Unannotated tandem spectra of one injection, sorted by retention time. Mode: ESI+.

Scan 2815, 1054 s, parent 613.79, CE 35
443.030 | 100; 532.173 | 73; 596.357 | 46; 558.824 | 38; 542.264 | 31; 442.177 | 27; 569.082 | 26; 511.205 | 23; 450.909 | 16; 361.230 | 16; 576.789 | 16; 355.292 | 9; 421.025 | 9; 351.283 | 8; 529.920 | 8; 585.396 | 7; 578.381 | 6; 287.054 | 6

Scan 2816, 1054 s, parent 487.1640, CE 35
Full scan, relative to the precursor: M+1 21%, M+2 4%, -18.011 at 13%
326.015 | 100; 325.203 | 87; 289.933 | 35; 475.189 | 32; 289.080 | 32; 362.093 | 23; 182.062 | 22; 470.319 | 20; 307.217 | 17; 452.255 | 13; 378.955 | 12; 398.980 | 8; 316.235 | 8; 442.287 | 8; 253.714 | 7; 421.879 | 7; 398.320 | 7; 404.355 | 6; 259.810 | 6; 409.335 | 5; 167.877 | 5; 272.304 | 4

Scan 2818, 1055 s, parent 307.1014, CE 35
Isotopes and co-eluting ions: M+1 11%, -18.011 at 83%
289.029 | 100; 271.054 | 57; 261.112 | 19; 126.911 | 14; 288.342 | 14; 144.961 | 13; 241.080 | 13; 199.010 | 10; 258.760 | 10; 242.791 | 7; 276.955 | 7; 203.014 | 5; 227.182 | 5; 249.755 | 4; 229.166 | 4; 168.980 | 4; 217.045 | 4; 96.882 | 4; 253.055 | 3; 152.997 | 3; 170.890 | 3; 223.140 | 3

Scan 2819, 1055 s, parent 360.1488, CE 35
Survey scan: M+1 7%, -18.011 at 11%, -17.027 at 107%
324.926 | 100; 342.092 | 27; 324.285 | 12; 289.028 | 7; 342.949 | 6; 332.282 | 4; 162.884 | 3; 179.966 | 3; 258.853 | 3; 306.686 | 3; 198.111 | 2; 144.900 | 2; 288.316 | 2; 180.935 | 1; 271.110 | 1

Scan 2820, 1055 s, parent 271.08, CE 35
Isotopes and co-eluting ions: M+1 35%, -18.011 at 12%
253.075 | 100; 211.146 | 31; 235.023 | 30; 241.073 | 20; 243.062 | 16; 193.092 | 16; 126.934 | 15; 108.891 | 10; 134.978 | 9; 206.988 | 9; 204.949 | 8; 225.001 | 8; 173.054 | 7; 163.023 | 6; 189.185 | 6; 146.932 | 6; 195.058 | 6; 216.811 | 5; 199.059 | 4; 180.895 | 4; 161.044 | 4; 97.067 | 4

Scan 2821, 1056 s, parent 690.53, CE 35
527.987 | 100; 511.050 | 90; 529.437 | 37; 348.209 | 25

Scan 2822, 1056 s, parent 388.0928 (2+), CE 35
297.980 | 100; 379.271 | 17; 370.381 | 8; 288.955 | 7; 369.285 | 4; 208.018 | 2; 368.349 | 2; 327.541 | 2; 279.999 | 1; 271.128 | 1; 175.154 | 1; 351.097 | 1; 343.219 | 1

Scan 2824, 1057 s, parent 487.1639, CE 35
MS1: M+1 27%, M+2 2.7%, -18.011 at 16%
325.026 | 100; 288.970 | 13; 451.142 | 10; 306.992 | 9; 468.932 | 8; 324.296 | 7; 271.124 | 6; 471.566 | 4; 162.828 | 3; 396.698 | 3; 258.905 | 2; 229.082 | 2; 337.040 | 2; 216.992 | 2; 433.120 | 2; 436.452 | 1; 468.042 | 1; 223.272 | 1; 260.173 | 1; 427.216 | 1

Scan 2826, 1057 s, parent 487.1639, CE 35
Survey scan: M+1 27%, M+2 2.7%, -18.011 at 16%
325.176 | 100; 326.011 | 88; 423.125 | 29; 469.529 | 23; 230.038 | 20

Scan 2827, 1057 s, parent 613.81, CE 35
443.061 | 100; 451.189 | 57; 595.595 | 41; 577.176 | 15; 596.351 | 14; 431.266 | 8

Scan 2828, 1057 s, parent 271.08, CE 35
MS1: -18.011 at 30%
253.001 | 100; 235.037 | 28; 210.990 | 16; 225.036 | 16; 126.850 | 15; 207.064 | 14; 241.111 | 14; 193.085 | 13; 181.081 | 12; 108.960 | 11; 223.027 | 10; 243.146 | 9; 204.933 | 8; 188.964 | 8; 161.021 | 8; 144.965 | 8; 217.093 | 8; 165.057 | 7; 163.031 | 6; 194.980 | 6; 169.087 | 5; 174.996 | 5

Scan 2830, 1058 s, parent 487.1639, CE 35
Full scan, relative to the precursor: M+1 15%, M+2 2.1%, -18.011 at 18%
324.946 | 100; 288.935 | 21; 270.949 | 15; 451.215 | 10; 469.322 | 4; 468.323 | 4; 252.989 | 3; 258.147 | 2; 433.181 | 2; 441.283 | 2

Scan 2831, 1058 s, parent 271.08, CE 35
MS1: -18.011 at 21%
253.096 | 100; 193.037 | 24; 234.971 | 21; 225.154 | 21; 241.080 | 19; 211.048 | 17; 126.871 | 14; 243.090 | 14; 223.042 | 9; 205.058 | 8; 164.904 | 8; 196.989 | 7; 163.061 | 7; 188.970 | 7; 98.966 | 7; 229.191 | 6; 254.003 | 5; 81.015 | 5; 206.977 | 4; 177.110 | 4; 216.975 | 4; 172.910 | 4

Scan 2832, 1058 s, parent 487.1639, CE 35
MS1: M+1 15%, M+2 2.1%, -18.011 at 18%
326.027 | 100; 324.894 | 60; 470.092 | 44; 434.343 | 21; 452.087 | 19; 397.889 | 18; 362.102 | 16; 289.706 | 14; 370.694 | 12; 182.088 | 12; 273.172 | 11; 349.962 | 9; 146.952 | 8; 272.174 | 7; 260.213 | 7; 408.177 | 5; 290.307 | 5; 368.130 | 5; 479.502 | 5; 351.138 | 4; 435.197 | 4; 280.945 | 4

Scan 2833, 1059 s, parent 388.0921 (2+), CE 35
297.999 | 100; 379.227 | 45; 370.178 | 26; 288.938 | 10; 369.033 | 6; 379.877 | 4; 144.991 | 4; 278.188 | 4; 258.321 | 3; 190.949 | 2; 274.180 | 2; 351.108 | 2; 484.349 | 2; 353.097 | 2; 371.454 | 2; 295.997 | 2; 241.231 | 2; 328.026 | 1; 226.133 | 1; 236.279 | 1; 432.938 | 1; 360.324 | 1

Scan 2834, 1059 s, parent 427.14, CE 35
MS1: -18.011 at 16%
264.935 | 100; 336.941 | 52; 409.198 | 45; 247.054 | 39; 198.903 | 23; 324.920 | 20; 380.869 | 18; 228.848 | 16; 391.002 | 10; 367.057 | 9; 301.030 | 9; 288.716 | 8; 319.229 | 8; 326.385 | 8; 363.413 | 7; 373.091 | 6; 320.867 | 6; 186.962 | 6; 344.233 | 6; 382.257 | 5; 355.305 | 5; 335.984 | 4

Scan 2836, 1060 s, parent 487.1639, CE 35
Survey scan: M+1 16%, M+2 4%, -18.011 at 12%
324.890 | 100; 288.897 | 20; 468.964 | 11; 271.061 | 7; 258.709 | 5; 450.711 | 5; 451.346 | 5; 162.886 | 3; 396.749 | 3; 361.202 | 2; 468.021 | 2; 253.095 | 2; 433.175 | 2; 452.077 | 1; 278.843 | 1; 307.070 | 1; 309.181 | 1; 331.325 | 1; 144.888 | 1; 343.246 | 1; 460.028 | 1

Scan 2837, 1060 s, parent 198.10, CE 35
179.945 | 100; 162.935 | 24; 180.828 | 5

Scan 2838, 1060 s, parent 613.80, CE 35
443.405 | 100; 532.627 | 22; 577.045 | 17; 451.850 | 16; 370.109 | 14; 515.420 | 13; 360.925 | 12; 352.997 | 8; 238.156 | 8; 595.096 | 8; 386.288 | 7; 442.394 | 7; 211.260 | 6; 572.065 | 6; 596.357 | 5; 246.998 | 5; 560.282 | 5; 434.179 | 4; 453.149 | 4; 362.185 | 4; 529.199 | 4; 272.006 | 3

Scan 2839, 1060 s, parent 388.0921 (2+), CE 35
298.027 | 100; 288.955 | 9; 379.122 | 7; 370.116 | 7; 352.172 | 4; 360.338 | 2; 484.201 | 2; 334.360 | 2; 359.111 | 2; 371.156 | 2; 368.029 | 2; 315.357 | 1; 599.479 | 1; 280.082 | 1; 301.258 | 1

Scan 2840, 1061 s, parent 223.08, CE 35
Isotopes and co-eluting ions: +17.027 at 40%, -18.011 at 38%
204.975 | 100; 176.947 | 40; 186.971 | 40; 96.937 | 11; 169.014 | 8; 195.081 | 6; 159.013 | 6; 192.934 | 5; 178.990 | 3; 126.873 | 3; 163.062 | 3; 81.021 | 3; 180.910 | 3; 149.076 | 2; 131.038 | 2; 124.988 | 2; 207.090 | 2; 136.986 | 2; 147.043 | 1; 134.875 | 1; 139.074 | 1; 153.019 | 1

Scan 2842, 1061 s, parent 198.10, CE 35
179.991 | 100; 162.903 | 23; 180.976 | 5

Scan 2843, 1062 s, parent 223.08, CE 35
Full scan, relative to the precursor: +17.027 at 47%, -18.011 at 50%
204.854 | 100; 176.873 | 64; 186.950 | 50; 96.926 | 10; 158.860 | 8; 140.848 | 6; 193.028 | 6; 168.950 | 5; 181.137 | 4; 195.039 | 4; 126.905 | 3; 148.925 | 3; 114.942 | 2; 164.910 | 2; 175.055 | 2; 163.090 | 2; 133.033 | 1; 178.883 | 1; 213.926 | 1; 203.247 | 1

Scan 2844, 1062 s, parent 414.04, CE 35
323.955 | 100; 294.151 | 23; 396.066 | 20; 365.993 | 6; 396.772 | 4; 306.283 | 2; 268.278 | 2

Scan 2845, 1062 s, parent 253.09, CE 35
234.928 | 100; 216.974 | 55; 198.865 | 20; 207.138 | 19; 224.952 | 12; 193.068 | 10; 188.936 | 10; 187.049 | 8; 223.030 | 8; 126.945 | 6; 204.883 | 6; 96.976 | 5; 179.041 | 4; 162.886 | 4; 165.039 | 4; 139.006 | 3; 135.161 | 3; 121.073 | 3; 147.007 | 3; 111.089 | 2; 150.887 | 2; 190.901 | 2

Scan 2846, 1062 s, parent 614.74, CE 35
443.425 | 100; 484.041 | 10; 597.411 | 9; 434.406 | 7; 523.397 | 2; 353.152 | 1; 296.044 | 1

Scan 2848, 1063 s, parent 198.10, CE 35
179.940 | 100; 162.876 | 27; 180.922 | 6; 120.963 | 1

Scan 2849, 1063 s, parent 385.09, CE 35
367.077 | 100; 295.056 | 85; 325.105 | 60; 349.007 | 51; 276.894 | 34; 259.051 | 18; 337.007 | 6; 306.931 | 6; 265.049 | 6; 318.973 | 4; 223.005 | 3; 312.993 | 2; 289.017 | 2; 331.203 | 2; 283.045 | 1; 241.181 | 1; 306.286 | 1; 271.296 | 1; 246.900 | 1; 326.114 | 1

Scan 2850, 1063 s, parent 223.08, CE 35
205.074 | 100; 176.952 | 55; 186.872 | 37; 96.932 | 9; 168.900 | 8; 158.864 | 6; 195.027 | 6; 192.828 | 5; 181.023 | 4; 165.124 | 3; 108.956 | 3; 174.887 | 2; 160.902 | 2; 144.964 | 2; 134.897 | 2; 139.042 | 2; 149.148 | 2; 146.879 | 2; 179.127 | 2; 131.034 | 1; 136.978 | 1; 206.971 | 1

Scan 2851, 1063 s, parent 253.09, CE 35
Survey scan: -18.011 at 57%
234.946 | 100; 216.977 | 41; 206.989 | 16; 198.968 | 15; 188.945 | 11; 186.907 | 9; 225.067 | 9; 193.078 | 8; 126.928 | 6; 96.990 | 6; 191.093 | 4; 223.027 | 4; 204.989 | 3; 164.977 | 3; 162.962 | 3; 151.075 | 3; 152.970 | 3; 157.015 | 3; 139.008 | 2; 178.939 | 2; 133.034 | 2; 211.177 | 2

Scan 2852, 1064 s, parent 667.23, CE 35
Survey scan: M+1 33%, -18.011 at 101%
654.585 | 100; 324.236 | 35

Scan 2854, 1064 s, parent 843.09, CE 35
784.551 | 100; 460.277 | 90

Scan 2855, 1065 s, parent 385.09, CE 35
366.976 | 100; 294.977 | 72; 325.050 | 56; 276.954 | 39; 349.107 | 38; 258.957 | 10; 307.044 | 7; 337.008 | 7; 222.953 | 4; 348.419 | 4; 264.963 | 4; 330.970 | 2; 247.069 | 2; 204.807 | 1; 288.339 | 1; 357.099 | 1; 269.205 | 1; 300.921 | 1

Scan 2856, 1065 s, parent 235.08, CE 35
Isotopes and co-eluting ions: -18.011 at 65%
217.091 | 100; 179.036 | 38; 189.020 | 26; 199.026 | 25; 207.059 | 15; 193.146 | 15; 164.946 | 9; 145.095 | 7; 162.867 | 6; 161.002 | 6; 174.882 | 6; 177.128 | 6; 139.100 | 6; 143.116 | 5; 187.149 | 5; 181.052 | 4; 122.845 | 4; 110.889 | 4; 204.784 | 4; 114.892 | 3; 148.920 | 3; 135.169 | 2

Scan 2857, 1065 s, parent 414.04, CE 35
324.028 | 100; 395.903 | 48; 293.964 | 12; 366.170 | 2; 252.041 | 2

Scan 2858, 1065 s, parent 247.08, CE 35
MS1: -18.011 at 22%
228.988 | 100; 169.028 | 54; 211.062 | 26; 181.043 | 7; 219.075 | 6; 201.014 | 6; 138.908 | 4; 126.889 | 4; 199.075 | 3; 150.957 | 3; 186.993 | 3; 157.042 | 3; 114.882 | 2; 193.034 | 2; 205.021 | 2; 173.030 | 2; 84.891 | 2; 98.892 | 2; 160.899 | 2; 163.079 | 1; 132.996 | 1; 80.971 | 1

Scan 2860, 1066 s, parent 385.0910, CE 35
367.121 | 100; 294.904 | 85; 324.978 | 61; 349.041 | 55; 277.023 | 54; 258.996 | 15; 307.089 | 11; 366.441 | 9; 246.998 | 5; 300.972 | 5; 232.985 | 4; 265.074 | 4; 319.073 | 4; 336.893 | 4; 283.035 | 3; 330.994 | 3; 376.207 | 3; 204.769 | 2; 187.143 | 2; 323.351 | 2; 289.273 | 2; 157.049 | 2

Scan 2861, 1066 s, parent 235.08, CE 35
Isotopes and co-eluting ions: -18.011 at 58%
216.996 | 100; 189.039 | 27; 179.121 | 26; 174.941 | 13; 199.108 | 13; 193.045 | 11; 144.821 | 11; 181.133 | 10; 96.899 | 9; 126.966 | 9; 156.992 | 8; 186.810 | 8; 204.844 | 8; 111.055 | 7; 206.988 | 4; 151.089 | 4; 164.982 | 3; 147.068 | 3; 112.892 | 2; 149.077 | 2; 153.002 | 2; 191.147 | 2

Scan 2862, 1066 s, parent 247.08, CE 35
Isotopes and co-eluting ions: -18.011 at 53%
229.045 | 100; 168.999 | 57; 211.075 | 18; 219.102 | 7; 192.934 | 7; 181.098 | 7; 144.984 | 6; 201.107 | 5; 162.933 | 5; 126.938 | 4; 115.015 | 4; 182.852 | 3; 151.096 | 3; 198.924 | 3; 138.970 | 3; 187.125 | 2; 164.941 | 2; 122.956 | 2; 103.029 | 2; 160.933 | 2; 217.173 | 1; 175.172 | 1

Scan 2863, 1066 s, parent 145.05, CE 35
126.918 | 100; 98.978 | 18; 114.871 | 3; 96.940 | 2; 85.964 | 1; 108.896 | 1; 70.876 | 1

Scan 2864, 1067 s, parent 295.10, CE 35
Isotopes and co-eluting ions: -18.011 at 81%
277.099 | 100; 259.250 | 24; 217.099 | 23; 235.021 | 23; 249.045 | 9; 253.212 | 9; 231.144 | 8; 228.837 | 8; 275.931 | 7; 267.103 | 7; 240.051 | 6; 141.075 | 5; 240.949 | 5; 247.002 | 4; 227.067 | 3; 265.276 | 3; 96.949 | 3; 151.112 | 2; 192.960 | 2; 222.190 | 2; 162.907 | 2; 144.919 | 2

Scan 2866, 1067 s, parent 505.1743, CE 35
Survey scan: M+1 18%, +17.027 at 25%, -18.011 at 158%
486.887 | 100; 469.542 | 41; 486.240 | 36; 491.770 | 21; 487.868 | 21; 307.211 | 21; 347.044 | 20; 406.407 | 17; 468.502 | 16; 379.241 | 14; 397.252 | 12; 325.321 | 11; 342.882 | 11; 451.974 | 10; 349.307 | 9; 403.027 | 7; 419.473 | 7; 198.232 | 7; 289.040 | 6; 457.206 | 6; 401.355 | 5; 270.963 | 4

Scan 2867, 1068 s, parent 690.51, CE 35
347.212 | 100; 628.359 | 36; 474.841 | 26; 529.666 | 22; 492.318 | 20; 441.425 | 17

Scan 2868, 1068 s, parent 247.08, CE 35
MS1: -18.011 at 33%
228.968 | 100; 168.995 | 65; 210.955 | 21; 162.879 | 9; 193.029 | 9; 139.005 | 8; 181.085 | 8; 150.964 | 8; 218.842 | 6; 201.077 | 6; 114.958 | 5; 127.007 | 4; 144.956 | 4; 183.046 | 3; 156.918 | 3; 186.964 | 3; 141.013 | 2; 123.119 | 2; 160.957 | 2; 174.798 | 2; 202.887 | 2; 117.133 | 1

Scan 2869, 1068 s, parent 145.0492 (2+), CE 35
126.961 | 100; 98.997 | 18; 84.906 | 7; 96.876 | 2; 114.971 | 1; 108.970 | 1; 68.925 | 1; 70.951 | 1

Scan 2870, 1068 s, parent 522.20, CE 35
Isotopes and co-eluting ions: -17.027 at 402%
486.679 | 100; 325.166 | 56; 504.881 | 46; 288.874 | 33; 433.708 | 24; 402.332 | 19; 344.128 | 19; 462.331 | 16; 342.083 | 8

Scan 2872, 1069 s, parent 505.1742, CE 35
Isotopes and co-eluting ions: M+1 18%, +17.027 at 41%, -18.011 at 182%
486.711 | 100; 324.979 | 78; 487.468 | 49; 469.232 | 17; 422.359 | 16; 300.360 | 16; 288.773 | 15; 351.025 | 13; 359.255 | 13; 373.276 | 13; 326.042 | 12; 343.218 | 12; 395.074 | 9; 264.810 | 8; 396.263 | 8; 333.992 | 7; 488.118 | 7; 458.922 | 7; 461.468 | 5; 468.140 | 5; 342.143 | 4; 234.065 | 3

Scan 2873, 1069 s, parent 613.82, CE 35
442.239 | 100; 362.223 | 68; 596.109 | 65; 553.282 | 53; 354.925 | 48; 452.280 | 36; 358.407 | 34; 356.360 | 22; 577.235 | 21; 529.262 | 21; 451.147 | 20; 559.271 | 19; 478.195 | 15

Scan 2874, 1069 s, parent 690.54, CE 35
567.355 | 100; 511.006 | 62; 666.432 | 38; 474.002 | 26; 672.404 | 22; 564.084 | 13

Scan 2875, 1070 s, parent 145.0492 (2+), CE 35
126.872 | 100; 98.882 | 17; 84.899 | 5; 96.858 | 2; 108.923 | 1; 114.989 | 1; 70.874 | 1

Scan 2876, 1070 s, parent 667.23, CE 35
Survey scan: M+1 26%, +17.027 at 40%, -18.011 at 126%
649.136 | 100; 505.554 | 50; 486.488 | 47; 648.301 | 43; 343.375 | 32; 571.234 | 31; 309.970 | 31; 579.120 | 27; 325.214 | 14

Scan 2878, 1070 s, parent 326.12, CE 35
289.865 | 100; 272.075 | 24; 307.994 | 15; 253.946 | 9; 163.894 | 7; 162.849 | 4; 260.123 | 4; 248.082 | 3; 127.048 | 3; 145.851 | 3; 241.838 | 3; 217.927 | 3; 145.037 | 3; 127.965 | 3; 270.107 | 2; 258.853 | 2; 269.160 | 2; 223.949 | 2; 229.988 | 2; 216.889 | 2; 236.033 | 2; 308.917 | 1

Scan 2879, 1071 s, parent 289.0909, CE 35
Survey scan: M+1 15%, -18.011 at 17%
271.017 | 100; 252.969 | 38; 126.976 | 15; 198.977 | 14; 223.099 | 11; 211.064 | 10; 243.061 | 10; 169.051 | 9; 261.157 | 8; 241.025 | 7; 144.946 | 6; 245.137 | 5; 224.879 | 5; 229.136 | 5; 181.000 | 5; 235.151 | 4; 162.887 | 4; 217.052 | 4; 165.056 | 3; 186.988 | 3; 193.230 | 3; 206.881 | 3

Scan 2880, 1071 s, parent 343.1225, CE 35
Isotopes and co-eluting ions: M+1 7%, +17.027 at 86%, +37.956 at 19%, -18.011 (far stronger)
307.091 | 100; 325.241 | 52; 324.207 | 27; 264.878 | 23; 229.078 | 22; 241.048 | 20; 284.238 | 16; 247.141 | 15; 278.929 | 10; 289.025 | 9; 259.108 | 9; 125.014 | 9; 187.017 | 8; 180.174 | 8; 273.139 | 6; 297.215 | 6; 284.908 | 6; 283.108 | 5; 217.122 | 5; 235.288 | 5; 190.054 | 5; 266.333 | 4

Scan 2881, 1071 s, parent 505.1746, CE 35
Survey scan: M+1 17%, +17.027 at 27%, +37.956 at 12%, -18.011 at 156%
487.144 | 100; 486.353 | 55; 324.961 | 44; 488.309 | 25; 219.220 | 21; 461.262 | 16; 283.086 | 15; 469.379 | 11; 378.973 | 11; 399.295 | 9; 476.971 | 9; 451.089 | 9; 495.817 | 8; 425.986 | 8; 281.949 | 7; 258.309 | 7; 459.431 | 7; 418.457 | 7; 421.183 | 7; 417.287 | 6; 428.830 | 4; 396.974 | 4

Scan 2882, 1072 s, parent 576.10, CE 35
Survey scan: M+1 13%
485.982 | 100; 557.803 | 43; 396.041 | 29; 413.943 | 17; 456.186 | 16; 361.365 | 7; 400.244 | 6; 515.848 | 6; 252.056 | 5; 491.851 | 5; 450.139 | 4; 271.238 | 3; 275.916 | 3; 434.274 | 3; 503.246 | 2; 546.296 | 2; 558.619 | 2; 517.135 | 2; 233.890 | 2; 324.030 | 1

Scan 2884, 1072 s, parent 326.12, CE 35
289.812 | 100; 272.007 | 29; 308.046 | 19; 163.900 | 8; 162.806 | 7; 260.126 | 5; 254.008 | 5; 145.949 | 4; 269.154 | 4; 144.926 | 3; 248.089 | 3; 241.739 | 2; 218.008 | 2; 127.106 | 2; 270.190 | 2; 128.065 | 2; 236.156 | 1; 200.056 | 1; 279.979 | 1; 224.028 | 1; 206.171 | 1; 230.132 | 1

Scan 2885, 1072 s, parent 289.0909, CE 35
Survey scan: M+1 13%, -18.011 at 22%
271.001 | 100; 252.980 | 32; 126.934 | 31; 280.065 | 14; 144.939 | 12; 261.189 | 11; 211.047 | 11; 243.012 | 11; 223.081 | 10; 208.029 | 10; 241.039 | 10; 235.054 | 8; 162.972 | 7; 229.092 | 7; 198.893 | 6; 224.862 | 6; 207.099 | 6; 168.819 | 5; 193.210 | 5; 180.982 | 4; 259.130 | 3; 215.172 | 3

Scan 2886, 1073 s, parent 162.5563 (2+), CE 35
116.913 | 100; 144.855 | 91; 134.795 | 20; 126.939 | 12; 114.858 | 8; 96.981 | 5; 102.825 | 3; 84.891 | 2; 98.915 | 2; 106.872 | 1; 91.010 | 1

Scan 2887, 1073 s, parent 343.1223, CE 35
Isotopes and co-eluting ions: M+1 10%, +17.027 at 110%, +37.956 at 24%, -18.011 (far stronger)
324.946 | 100; 289.055 | 20; 307.021 | 17; 325.932 | 15; 198.945 | 10; 271.036 | 6; 216.888 | 5; 162.949 | 4; 276.936 | 4; 283.123 | 4; 210.824 | 4; 259.000 | 3; 289.924 | 3; 228.808 | 3; 301.270 | 3; 180.933 | 3; 315.311 | 3; 247.036 | 2; 234.783 | 2; 252.919 | 2; 190.991 | 2; 233.085 | 2

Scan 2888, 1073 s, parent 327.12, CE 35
290.933 | 100; 309.167 | 48; 273.002 | 21; 271.175 | 12; 250.937 | 11; 218.844 | 8; 267.243 | 8; 228.995 | 8; 214.963 | 7; 233.032 | 7; 183.069 | 6; 292.005 | 5; 199.250 | 5; 236.925 | 5; 205.102 | 4; 253.149 | 4; 255.169 | 4; 288.896 | 3; 132.960 | 3; 164.916 | 3; 256.855 | 3; 126.932 | 3

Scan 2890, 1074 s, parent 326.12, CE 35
289.887 | 100; 271.998 | 27; 307.988 | 15; 259.915 | 12; 289.204 | 11; 163.942 | 8; 254.017 | 7; 259.266 | 7; 144.941 | 5; 145.894 | 3; 241.913 | 3; 230.035 | 3; 128.014 | 2; 224.029 | 2; 126.899 | 2; 217.067 | 2; 307.303 | 2; 199.985 | 2; 248.133 | 1; 247.249 | 1; 235.921 | 1; 269.147 | 1

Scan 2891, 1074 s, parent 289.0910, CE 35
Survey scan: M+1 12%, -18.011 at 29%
271.097 | 100; 253.036 | 35; 126.919 | 30; 243.110 | 15; 144.969 | 12; 229.078 | 12; 279.985 | 11; 211.113 | 10; 241.161 | 10; 223.070 | 9; 198.830 | 9; 169.019 | 8; 235.056 | 7; 225.015 | 6; 180.983 | 5; 259.220 | 5; 261.019 | 5; 163.004 | 5; 164.947 | 4; 116.946 | 4; 217.048 | 3; 207.037 | 3

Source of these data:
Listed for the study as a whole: food metagenome, blank sample
MS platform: LTQ-FT (Thermo Fisher Scientific)
Sample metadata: organism: food metagenome; food: Honey
Data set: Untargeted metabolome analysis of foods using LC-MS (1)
